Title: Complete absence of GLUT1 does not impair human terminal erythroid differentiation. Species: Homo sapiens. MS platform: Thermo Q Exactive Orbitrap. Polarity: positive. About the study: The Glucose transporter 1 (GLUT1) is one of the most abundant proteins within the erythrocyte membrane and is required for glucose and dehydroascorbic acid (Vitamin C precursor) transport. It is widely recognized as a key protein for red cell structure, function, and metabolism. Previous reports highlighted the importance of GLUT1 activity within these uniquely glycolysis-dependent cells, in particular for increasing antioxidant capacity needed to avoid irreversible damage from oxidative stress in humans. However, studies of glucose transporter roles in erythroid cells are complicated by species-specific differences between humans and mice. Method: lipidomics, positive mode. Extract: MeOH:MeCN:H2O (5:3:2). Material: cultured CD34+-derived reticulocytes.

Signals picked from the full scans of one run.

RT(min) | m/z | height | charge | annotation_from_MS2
1.75 | 439.341 | 3.4e5 | - | C26H47O5+
1.75 | 538.314 | 3.2e5 | 1 |
1.77 | 522.355 | 6.4e6 | 1 | C26H53NO7P+
1.77 | 475.297 | 3.6e6 | - |
1.77 | 533.350 | 2.9e6 | - |
1.77 | 591.403 | 2.7e6 | - |
1.77 | 330.336 | 1.8e6 | 1 |
1.77 | 339.289 | 3.1e5 | - |
1.77 | 850.541 | 2.8e5 | - |
1.77 | 596.355 | 2.8e5 | - |
1.79 | 636.423 | 4.9e5 | - |
1.79 | 346.331 | 3.1e5 | - |
1.79 | 256.300 | 2.6e5 | - | C17H38N+
1.79 | 526.431 | 2.2e5 | 1 |
1.79 | 251.047 | 2.1e5 | - |
1.81 | 747.478 | 2.7e6 | 1 |
1.81 | 530.324 | 2.7e6 | 1 | LPE 22:4, C27H48NO7P [M+H]+
1.81 | 360.362 | 2.1e6 | 1 | C25H46N [M]+
1.81 | 480.308 | 1.9e6 | 1 | LPE 18:1, C23H46NO7P [M+H]+
1.81 | 706.451 | 1.3e6 | 1 |
1.81 | 652.382 | 5.8e5 | 1 |
1.81 | 480.344 | 5.2e5 | 1 |
1.81 | 578.345 | 5.0e5 | 1 |
1.81 | 580.361 | 4.1e5 | 1 |
1.81 | 508.304 | 3.4e5 | - |
1.81 | 727.380 | 2.3e5 | - |
1.81 | 666.397 | 2.3e5 | - |
1.81 | 689.424 | 2.2e5 | 1 |
1.84 | 650.439 | 1.7e6 | 1 |
1.84 | 482.360 | 1.7e6 | - | C24H53NO6P+
1.84 | 583.377 | 2.5e5 | 2 |
1.84 | 482.405 | 2.5e5 | 1 |
1.86 | 510.355 | 2.2e6 | 1 |
1.86 | 690.457 | 2.0e6 | 1 |
1.86 | 731.484 | 8.4e5 | 1 |
1.86 | 300.290 | 3.2e5 | - |
1.86 | 438.379 | 2.2e5 | 1 |
1.88 | 438.298 | 7.9e5 | - |
1.88 | 259.169 | 6.0e5 | - | C17H23O2+
1.88 | 680.449 | 2.2e5 | - |
